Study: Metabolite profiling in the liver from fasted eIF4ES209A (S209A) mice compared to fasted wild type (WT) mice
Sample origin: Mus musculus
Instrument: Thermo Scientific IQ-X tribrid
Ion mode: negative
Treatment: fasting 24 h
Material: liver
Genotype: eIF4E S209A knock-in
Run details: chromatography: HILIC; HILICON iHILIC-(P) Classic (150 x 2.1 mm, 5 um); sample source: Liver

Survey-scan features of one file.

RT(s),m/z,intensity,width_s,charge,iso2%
184,222.044,2.9e4,12,-,-
184,213.088,2.5e4,14,-,-
184,158.082,2.3e4,15,-,-
184,155.046,1.8e4,12,-,-
184,303.072,1.8e4,14,-,-
184,429.177,1.5e4,24,-,-
184,132.018,1.2e4,9,-,-
185,88.988,5.4e4,31,-,-
185,261.044,4.8e4,9,-,-
185,173.046,4.6e4,28,-,-
185,99.009,4.6e4,28,-,-
185,215.056,4.1e4,32,-,-
185,189.034,3.6e4,9,-,-
185,135.030,3.5e4,20,-,-
185,377.142,3.2e4,11,-,-
185,135.971,3.1e4,34,-,-
185,144.030,3.0e4,9,-,-
185,187.061,2.9e4,29,-,-
185,173.082,2.8e4,12,-,-
185,103.999,2.8e4,29,-,-
185,222.077,2.6e4,9,-,-
185,469.161,2.6e4,6,-,-
185,167.016,2.5e4,9,-,-
185,327.233,2.3e4,17,-,-
185,199.170,2.2e4,24,-,-
185,185.112,2.2e4,12,-,-
185,243.087,2.2e4,9,-,-
185,432.118,2.2e4,7,-,-
185,288.128,2.0e4,17,-,-
185,282.098,2.0e4,26,-,-
185,208.986,1.8e4,23,-,-
185,216.830,1.7e4,12,-,-
185,145.014,1.6e4,12,-,-
185,176.039,1.5e4,31,-,-
185,123.056,1.4e4,17,-,-
185,175.098,1.4e4,15,-,-
185,301.166,1.4e4,18,-,-
185,175.025,1.2e4,32,-,-
185,219.045,1.2e4,12,-,-
185,227.093,1.1e4,62,-,-
185,239.129,1.1e4,26,-,-
185,202.072,1.1e4,26,-,-
185,210.150,1.1e4,12,-,-
185,132.923,1.1e4,20,-,-
185,326.197,1.0e4,18,-,-
187,215.104,1.7e5,12,1,-
187,169.098,1.7e5,35,1,-
187,85.029,1.7e5,15,-,-
187,91.030,1.5e5,41,1,22
187,191.020,1.5e5,20,1,-
187,117.019,1.4e5,9,-,-
187,271.155,1.4e5,11,1,-
187,74.991,1.1e5,16,-,-
187,80.965,9.0e4,40,-,-
187,283.264,8.9e4,13,1,-
187,239.140,7.2e4,12,1,-
187,224.166,6.7e4,18,1,-
187,200.056,6.5e4,10,-,-
187,867.558,6.4e4,10,-,-
187,122.976,6.2e4,36,-,-
187,179.056,5.9e4,15,-,-
187,556.325,5.7e4,9,1,-
187,161.046,5.7e4,35,-,-
187,221.030,5.4e4,10,-,-
187,184.062,5.0e4,28,-,-
187,295.228,4.7e4,15,-,-
187,116.960,4.7e4,35,-,-
187,76.970,4.6e4,18,-,-
187,111.009,3.8e4,41,-,-
187,409.236,3.7e4,7,-,-
187,171.066,3.5e4,18,-,-
187,238.128,3.3e4,12,-,-
187,206.047,3.3e4,15,-,-
187,303.233,3.2e4,15,-,-
187,135.074,3.1e4,9,-,-
187,763.511,3.0e4,12,-,-
187,110.025,2.9e4,35,-,-
187,84.009,2.9e4,13,-,-
187,309.171,2.8e4,17,-,-
187,78.959,2.7e4,40,-,-
187,816.539,2.7e4,9,1,-
187,293.176,2.6e4,15,-,-
187,277.119,2.6e4,12,-,-
187,235.170,2.5e4,15,-,-
187,133.051,2.5e4,9,-,-
187,599.320,2.4e4,9,-,-
187,139.938,2.4e4,18,-,-
187,846.585,2.3e4,7,-,-
187,91.040,2.2e4,24,-,-
187,346.056,2.2e4,17,-,-
187,328.155,2.2e4,10,-,-
187,252.088,2.2e4,11,-,-
187,213.077,2.2e4,9,-,-
187,309.095,2.1e4,17,-,-
187,399.181,2.1e4,7,-,-
187,584.357,2.1e4,6,-,-
187,325.156,2.0e4,15,-,-
187,342.135,2.0e4,14,-,-
187,307.103,1.9e4,9,-,-
187,171.139,1.9e4,13,-,-
187,77.014,1.9e4,17,-,-
187,393.188,1.9e4,12,-,-
187,381.203,1.9e4,12,-,-
187,98.967,1.8e4,28,-,-
187,580.325,1.8e4,7,-,-
187,885.549,1.7e4,15,-,-
187,182.046,1.7e4,9,-,-
187,111.938,1.7e4,32,-,-
187,149.046,1.7e4,9,-,-
187,394.093,1.7e4,7,-,-
187,182.989,1.6e4,15,-,-
187,471.122,1.6e4,7,-,-
187,251.104,1.6e4,13,-,-
187,386.182,1.6e4,12,-,-
187,461.179,1.5e4,20,-,-
187,183.103,1.5e4,15,-,-
187,105.936,1.5e4,35,-,-
187,197.118,1.5e4,10,-,-
187,239.092,1.5e4,14,-,-
187,118.051,1.4e4,37,-,-
187,398.197,1.4e4,12,-,-
187,136.943,1.4e4,35,-,-
187,210.075,1.3e4,10,-,-
187,205.867,1.3e4,17,-,-
187,203.869,1.3e4,11,-,-
187,181.995,1.3e4,7,-,-
187,167.054,1.2e4,15,-,-
187,88.004,1.2e4,20,-,-
187,270.101,1.2e4,15,-,-
187,332.117,1.2e4,18,-,-
187,210.114,1.1e4,20,-,-
187,330.171,1.1e4,13,-,-
187,239.112,1.0e4,15,-,-
187,171.052,1.0e4,7,-,-
187,96.977,1.0e4,21,-,-
187,363.178,1.0e4,26,-,-
187,144.975,1.0e4,35,-,-
187,266.090,1.0e4,15,-,-
187,214.085,1.0e4,14,-,-
187,254.103,9.9e3,32,-,-
188,114.936,1.5e5,15,-,-
188,253.086,1.4e5,32,1,-
188,300.652,1.2e5,15,2,-
188,98.025,1.1e5,38,-,-
188,102.056,8.6e4,35,-,-
188,281.249,8.6e4,17,-,-
188,356.029,8.5e4,9,-,-
188,244.130,7.3e4,12,-,-
188,248.973,6.8e4,15,-,-
188,306.077,6.8e4,15,1,-
188,100.986,5.4e4,37,-,-
188,109.942,4.9e4,16,-,-
188,210.088,4.8e4,15,-,-
188,96.009,4.3e4,38,-,-
188,212.075,4.2e4,17,-,-
188,156.067,4.2e4,12,-,-
188,130.087,3.9e4,23,-,-
188,100.040,3.8e4,17,-,-
188,280.236,3.4e4,10,-,-
188,155.035,3.0e4,20,-,-
188,106.981,2.9e4,12,-,-
188,219.175,2.8e4,17,-,-
188,216.015,2.7e4,35,-,-
188,209.091,2.2e4,13,-,-
188,270.073,2.2e4,7,-,-
188,83.014,2.1e4,37,-,-
188,109.041,2.0e4,15,-,-
188,109.004,2.0e4,17,-,-
188,94.030,2.0e4,34,-,-
188,418.187,1.8e4,15,-,-
188,382.129,1.7e4,6,-,-
188,143.119,1.6e4,9,-,-
188,97.041,1.5e4,18,-,-
188,641.091,1.5e4,26,-,-
188,133.066,1.4e4,29,-,-
188,171.077,1.4e4,20,-,-
188,203.974,1.4e4,10,-,-
188,220.147,1.4e4,10,-,-
188,246.057,1.4e4,27,-,-
188,311.169,1.3e4,13,-,-
188,355.062,1.3e4,9,-,-
188,260.129,1.2e4,18,-,-
188,554.254,1.2e4,7,-,-
188,154.051,1.2e4,17,-,-
188,178.054,1.2e4,34,-,-
188,103.015,1.2e4,20,-,-
188,146.025,1.1e4,27,-,-
188,160.949,1.1e4,31,-,-
188,196.098,1.1e4,18,-,-
188,118.041,1.1e4,41,-,-
188,243.135,1.1e4,12,-,-
188,244.119,1.1e4,10,-,-
188,94.001,1.1e4,38,-,-
188,269.103,1.1e4,12,-,-
188,237.092,1.0e4,12,-,-
190,79.957,6.2e4,13,-,-
190,90.010,4.1e4,43,-,-
190,146.028,2.4e4,10,-,-
190,290.063,2.2e4,6,-,-
190,481.161,1.1e4,12,-,-
190,95.980,1.1e4,43,-,-
191,377.106,1.6e5,10,1,10
191,602.311,1.4e5,19,1,-
191,355.025,1.3e5,9,-,-
191,333.043,1.1e5,9,-,-
191,167.017,6.3e4,9,-,-
191,265.943,5.2e4,9,-,-
191,71.014,4.4e4,23,-,-
191,358.045,4.3e4,9,-,-
191,370.999,3.0e4,9,-,-
191,95.025,2.5e4,41,-,-
191,148.007,2.3e4,13,-,-
191,281.090,2.2e4,10,-,-
191,566.113,1.9e4,7,-,-
191,318.737,1.8e4,6,-,-
191,162.982,1.7e4,23,-,-
191,93.019,1.7e4,23,-,-
191,136.948,1.2e4,37,-,-
191,278.099,9.9e3,6,-,-
191,627.201,9.8e3,10,-,-
193,126.905,1.7e5,7,-,-
193,115.004,1.4e5,9,-,-
193,194.049,1.1e5,10,-,-
193,215.838,8.5e4,7,-,-
193,236.005,8.1e4,10,-,-
193,273.076,8.0e4,9,-,-
193,250.996,7.8e4,9,-,-
193,101.061,5.9e4,18,-,-
193,460.176,5.8e4,18,-,-
193,147.066,5.6e4,13,-,-
193,316.739,4.7e4,6,-,-
193,146.966,4.6e4,7,-,-
193,161.914,3.7e4,7,-,-
193,217.836,3.6e4,7,-,-
193,314.136,3.5e4,19,-,-
193,157.087,3.2e4,16,-,-
193,124.007,2.4e4,15,-,-
193,272.096,1.9e4,13,-,-
193,266.970,1.9e4,7,-,-
193,166.032,1.5e4,7,-,-
193,123.989,1.4e4,6,-,-
193,231.099,1.4e4,12,-,-
193,295.115,1.3e4,7,-,-
193,224.803,1.1e4,9,-,-
193,218.122,1.0e4,17,-,-
193,139.897,9.9e3,41,-,-
194,385.129,5.9e4,9,-,-
194,173.093,4.6e4,15,-,-
194,122.025,1.9e4,22,-,-
194,118.993,1.4e4,21,-,-
196,227.129,1.2e5,12,1,-
196,113.061,5.9e4,13,-,-
196,145.051,4.0e4,12,-,-
196,224.023,3.0e4,15,-,-
197,269.140,6.1e4,18,1,-
197,146.082,3.6e4,15,-,-
197,240.086,3.3e4,14,-,-
197,318.029,2.5e4,15,-,-
197,303.081,1.7e4,9,-,-
197,257.078,1.7e4,9,-,-
197,158.046,1.5e4,15,-,-
197,256.059,1.1e4,12,-,-
199,219.087,2.1e4,19,-,-
200,429.191,4.7e4,15,1,-
200,445.200,2.2e4,11,-,-
200,102.764,1.6e4,12,-,-
200,103.317,1.5e4,12,-,-
200,459.196,1.5e4,12,-,-
200,254.080,1.1e4,11,-,-
200,236.023,1.1e4,12,-,-
202,437.214,1.5e5,11,1,4
202,215.073,9.4e4,11,1,-
202,190.018,7.0e4,15,-,-
202,214.077,2.8e4,11,-,-
202,330.137,1.8e4,9,-,-
202,409.129,1.0e4,11,-,-
203,103.027,1.1e4,11,-,-
205,196.029,1.1e5,12,-,-
205,203.104,3.7e4,14,1,-
205,103.050,2.0e4,12,-,-
205,103.032,1.7e4,12,-,-
208,201.058,1.7e5,8,1,-
208,103.045,1.1e5,15,1,-
208,200.061,4.4e4,8,-,-
208,267.073,1.0e4,12,-,-
208,190.072,1.0e4,15,-,-
208,316.121,9.9e3,9,-,-
209,251.079,1.3e4,12,-,-
209,389.106,1.0e4,14,-,-
211,169.062,1.9e4,15,-,-
212,238.087,5.2e4,15,1,-
212,289.037,1.1e4,11,-,-
214,71.014,3.4e4,12,-,-
214,89.032,2.4e4,12,-,-
214,263.041,1.4e4,12,-,-
214,200.000,1.0e4,14,-,-
215,221.012,1.4e5,12,1,-
215,186.045,1.2e5,12,1,27
215,87.009,7.6e4,17,-,-
215,112.986,4.3e4,8,-,-
215,300.112,1.9e4,11,-,-
215,271.045,1.1e4,8,-,-
217,89.030,4.0e4,11,-,-
217,89.033,2.3e4,9,-,-
217,89.018,1.8e4,11,-,-
217,89.246,1.1e4,14,-,-
217,88.803,1.1e4,12,-,-
218,204.033,2.4e4,14,-,-
218,487.237,1.7e4,14,1,-
218,154.026,1.1e4,9,-,-
218,460.151,1.0e4,11,-,-
220,142.051,6.1e4,11,-,-
220,556.325,4.8e4,6,1,-
220,296.617,3.0e4,6,-,-
220,619.289,2.5e4,9,-,-
220,409.236,2.3e4,6,-,-
220,584.357,1.9e4,12,-,-
220,271.155,1.6e4,9,-,-
220,580.326,1.5e4,5,-,-
220,243.115,1.2e4,12,-,-
220,204.088,1.1e4,12,-,-
221,240.100,1.4e4,12,-,-
223,255.089,1.3e5,14,1,-
223,116.035,4.2e4,12,-,-
223,158.119,2.0e4,11,-,-
224,217.035,7.5e4,9,1,-
224,253.131,6.1e4,12,1,-
224,174.077,6.1e4,11,1,-
224,231.099,4.5e4,9,-,-
224,147.066,3.4e4,11,-,-
224,201.088,3.0e4,9,-,-
224,89.022,2.8e4,8,-,-
224,175.025,1.4e4,11,-,-
226,472.162,3.3e4,9,1,-
226,250.039,3.2e4,12,-,-
226,133.051,1.0e4,11,-,-
228,244.130,1.0e5,12,1,-
228,150.023,4.3e4,9,-,-
228,152.535,2.4e4,73,-,-
228,375.131,2.1e4,11,-,-
228,458.160,2.1e4,15,-,-
228,243.081,1.5e4,9,-,-
229,166.018,1.4e5,12,-,-
229,87.045,8.6e4,14,-,-
229,134.041,7.4e4,11,-,-
229,232.119,5.9e4,11,-,-
229,329.085,4.5e4,11,-,-
229,130.051,3.0e4,11,-,-
229,215.042,2.9e4,8,-,-
229,236.079,2.5e4,11,-,-
229,92.025,2.2e4,25,-,-
229,134.037,2.1e4,9,-,-
229,107.923,1.9e4,12,-,-
229,163.018,1.9e4,14,-,-
229,154.051,1.8e4,14,-,-
229,399.100,1.7e4,15,-,-
229,173.020,1.6e4,11,-,-
229,199.073,1.6e4,11,-,-
229,183.016,1.5e4,8,-,-
229,356.121,1.4e4,14,-,-
229,504.221,1.4e4,12,-,-
229,354.142,1.2e4,9,-,-
229,164.035,1.2e4,11,-,-
229,126.056,1.0e4,51,-,-
229,202.018,9.9e3,40,-,-
231,477.177,1.1e5,12,1,-
231,326.111,9.2e4,11,1,-
231,288.072,8.6e4,14,1,-
231,107.036,6.4e4,11,-,-
231,541.172,3.4e4,11,1,-
231,331.077,3.3e4,14,-,-
231,555.168,3.3e4,11,1,-
231,312.095,3.0e4,12,-,-
231,437.087,2.9e4,14,1,-
231,366.015,2.9e4,12,1,-
231,326.124,2.6e4,9,-,-
231,164.072,2.5e4,11,-,-
231,249.008,2.3e4,9,-,-
231,230.103,2.2e4,18,-,-
231,364.067,2.0e4,11,-,-
231,436.195,1.8e4,11,-,-
231,276.102,1.4e4,11,-,-
231,159.555,1.4e4,15,-,-
231,455.133,1.3e4,14,-,-
231,194.906,1.3e4,19,-,-
231,236.093,1.3e4,9,-,-
231,103.036,1.3e4,6,-,-
231,332.061,1.2e4,14,-,-
231,267.066,1.2e4,9,-,-
231,262.087,1.1e4,12,-,-
231,571.142,1.1e4,12,-,-
231,294.084,1.1e4,12,-,-
231,309.074,1.0e4,8,-,-
232,140.986,1.2e5,8,-,-
232,124.007,4.4e4,11,-,-
232,134.039,2.8e4,14,-,-
232,313.090,2.3e4,12,-,-
232,288.120,2.2e4,12,-,-
232,320.118,2.0e4,12,-,-
232,433.151,1.8e4,14,-,-
